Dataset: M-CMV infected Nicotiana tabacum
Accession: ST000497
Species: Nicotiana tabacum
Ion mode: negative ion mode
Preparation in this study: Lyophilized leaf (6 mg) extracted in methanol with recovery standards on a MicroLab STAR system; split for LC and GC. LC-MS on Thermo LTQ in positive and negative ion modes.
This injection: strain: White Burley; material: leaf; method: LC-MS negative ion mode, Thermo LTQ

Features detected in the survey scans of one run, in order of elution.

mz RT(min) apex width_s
943.8 6.13 9.6e2 2
240.2 6.13 8.3e2 4
437.5 6.14 6.5e3 3
669.6 6.14 5.9e3 5
853.6 6.14 2.8e3 7
920.4 6.14 1.8e3 3
443.6 6.14 1.8e3 3
299.3 6.14 1.4e3 4
568.3 6.14 1.2e3 8
638.3 6.15 4.0e3 4
134.3 6.15 3.2e3 4
324.5 6.15 2.9e3 3
797.7 6.15 2.6e3 10
854.5 6.15 2.5e3 3
693.0 6.15 2.3e3 9
934.7 6.15 1.9e3 4
909.7 6.15 1.8e3 8
675.9 6.15 1.2e3 6
221.2 6.15 8.3e2 4
354.7 6.15 3.6e3 2
576.8 6.15 1.9e3 8
893.2 6.15 1.8e3 7
270.5 6.15 1.6e3 4
667.0 6.16 4.5e3 8
337.5 6.16 3.0e3 3
169.1 6.16 2.1e3 16
393.0 6.16 2.0e3 8
351.3 6.16 1.6e3 4
435.5 6.16 1.3e3 6
120.3 6.16 1.2e3 3
335.5 6.16 1.1e3 5
871.6 6.17 5.2e3 5
592.7 6.17 4.5e3 9
144.3 6.17 3.0e3 4
807.4 6.17 2.2e3 3
125.0 6.17 2.2e3 33
611.5 6.17 1.9e3 5
505.9 6.17 1.6e3 4
740.5 6.17 1.5e3 3
587.5 6.17 1.4e3 5
434.7 6.17 1.4e3 4
569.8 6.17 1.0e3 5
634.6 6.17 8.7e2 3
442.5 6.17 7.7e2 3
407.5 6.18 4.5e3 3
876.7 6.18 3.9e3 7
829.6 6.18 3.4e3 2
664.7 6.18 2.9e3 7
610.7 6.18 2.8e3 5
670.7 6.18 2.7e3 4
609.7 6.18 2.4e3 2
851.7 6.18 1.9e3 3
752.5 6.18 1.9e3 4
547.5 6.18 1.6e3 4
506.5 6.18 1.6e3 3
439.5 6.18 1.6e3 8
596.5 6.18 1.3e3 6
336.5 6.18 1.3e3 7
154.1 6.18 7.8e2 7
637.3 6.18 6.8e3 6
787.7 6.18 4.2e3 5
837.5 6.18 2.3e3 5
898.3 6.18 2.1e3 8
765.7 6.18 1.5e3 5
415.2 6.18 1.4e3 7
323.5 6.18 1.3e3 6
925.3 6.18 1.2e3 6
951.3 6.18 9.1e2 4
539.6 6.18 7.9e2 3
624.6 6.18 7.6e2 3
533.7 6.18 7.3e2 4
356.1 6.19 6.0e3 3
805.5 6.19 4.4e3 5
884.5 6.19 4.3e3 4
932.3 6.19 1.8e3 3
888.1 6.19 1.8e3 5
342.0 6.19 1.7e3 2
903.6 6.19 1.4e3 8
917.4 6.19 1.3e3 6
811.8 6.19 1.1e3 3
291.3 6.19 1.1e3 9
553.5 6.19 1.0e3 5
945.1 6.19 9.3e2 5
305.4 6.19 7.5e2 3
789.0 6.20 3.9e3 5
954.8 6.20 2.2e3 2
507.5 6.20 2.0e3 5
773.0 6.20 1.9e3 6
313.3 6.20 1.7e3 5
740.9 6.20 1.6e3 5
922.5 6.20 1.5e3 2
478.6 6.20 1.4e3 2
451.5 6.20 1.3e3 4
689.7 6.20 1.1e3 6
768.6 6.20 9.2e2 7
858.5 6.20 5.7e3 4
400.3 6.20 4.4e3 3
180.1 6.20 3.3e3 25
804.8 6.20 3.2e3 6
538.6 6.20 1.8e3 4
677.0 6.20 1.3e3 3
485.5 6.20 1.2e3 5
315.1 6.20 1.2e3 7
625.5 6.20 1.1e3 8
427.4 6.20 1.0e3 5
928.5 6.20 1.0e3 6
912.6 6.21 5.1e3 6
732.7 6.21 3.9e3 5
753.5 6.21 3.8e3 6
381.5 6.21 3.6e3 2
778.3 6.21 3.1e3 6
889.7 6.21 3.1e3 2
888.7 6.21 2.5e3 4
181.1 6.21 2.3e3 17
369.4 6.21 1.6e3 3
894.2 6.21 1.4e3 2
964.9 6.21 1.3e3 7
838.0 6.21 1.3e3 4
802.8 6.21 1.3e3 5
865.1 6.21 1.3e3 8
575.6 6.21 1.1e3 4
880.4 6.21 1.0e3 4
691.6 6.21 9.8e2 4
195.1 6.21 8.2e2 24
774.7 6.22 5.6e3 8
675.3 6.22 4.5e3 3
716.8 6.22 4.0e3 4
923.1 6.22 3.9e3 3
642.9 6.22 3.9e3 3
724.7 6.22 3.9e3 10
370.6 6.22 3.7e3 3
109.0 6.22 3.3e3 50
390.3 6.22 3.3e3 2
825.9 6.22 3.1e3 3
391.0 6.22 2.9e3 2
643.9 6.22 2.8e3 3
856.7 6.22 2.6e3 1
877.8 6.22 2.4e3 9
921.7 6.22 2.0e3 4
354.6 6.22 2.0e3 3
367.4 6.22 1.9e3 4
813.7 6.22 1.9e3 5
523.4 6.22 1.6e3 4
855.7 6.22 1.5e3 3
823.5 6.22 1.5e3 7
984.6 6.22 1.5e3 6
770.7 6.22 1.3e3 4
983.5 6.22 1.2e3 9
933.9 6.22 1.2e3 5
501.5 6.22 1.1e3 5
881.4 6.22 1.1e3 4
867.8 6.22 1.1e3 6
215.2 6.22 1.1e3 11
619.7 6.22 1.0e3 4
810.7 6.22 1.0e3 5
827.7 6.22 9.8e2 5
905.1 6.22 9.3e2 5
750.7 6.22 7.5e2 5
841.7 6.23 5.9e3 4
674.8 6.23 4.6e3 3
712.6 6.23 4.4e3 3
935.4 6.23 4.0e3 6
891.5 6.23 3.8e3 6
843.8 6.23 3.2e3 3
776.6 6.23 2.8e3 3
325.5 6.23 2.8e3 4
349.4 6.23 2.4e3 2
755.5 6.23 2.4e3 4
607.6 6.23 2.1e3 9
392.5 6.23 1.6e3 3
567.5 6.23 1.4e3 4
140.1 6.23 1.0e3 4
733.7 6.24 5.2e3 3
327.5 6.24 4.9e3 4
941.4 6.24 4.8e3 4
935.1 6.24 4.8e3 3
397.5 6.24 4.2e3 3
697.6 6.24 3.9e3 3
857.6 6.24 2.9e3 3
780.7 6.24 2.8e3 4
751.5 6.24 2.1e3 8
801.7 6.24 1.9e3 3
799.6 6.24 1.8e3 3
494.6 6.24 1.7e3 3
721.8 6.24 1.4e3 4
969.5 6.24 1.2e3 4
267.3 6.24 1.2e3 4
535.6 6.24 1.2e3 9
771.7 6.24 1.0e3 8
493.4 6.24 1.0e3 3
555.5 6.24 9.4e2 6
766.8 6.24 8.9e2 5
783.7 6.24 8.3e2 4
978.2 6.24 7.3e2 3
930.8 6.24 7.1e2 6
943.7 6.24 1.2e3 4
826.7 6.24 1.1e3 2
491.3 6.24 8.6e2 4
871.5 6.25 4.5e3 5
172.2 6.25 2.2e3 8
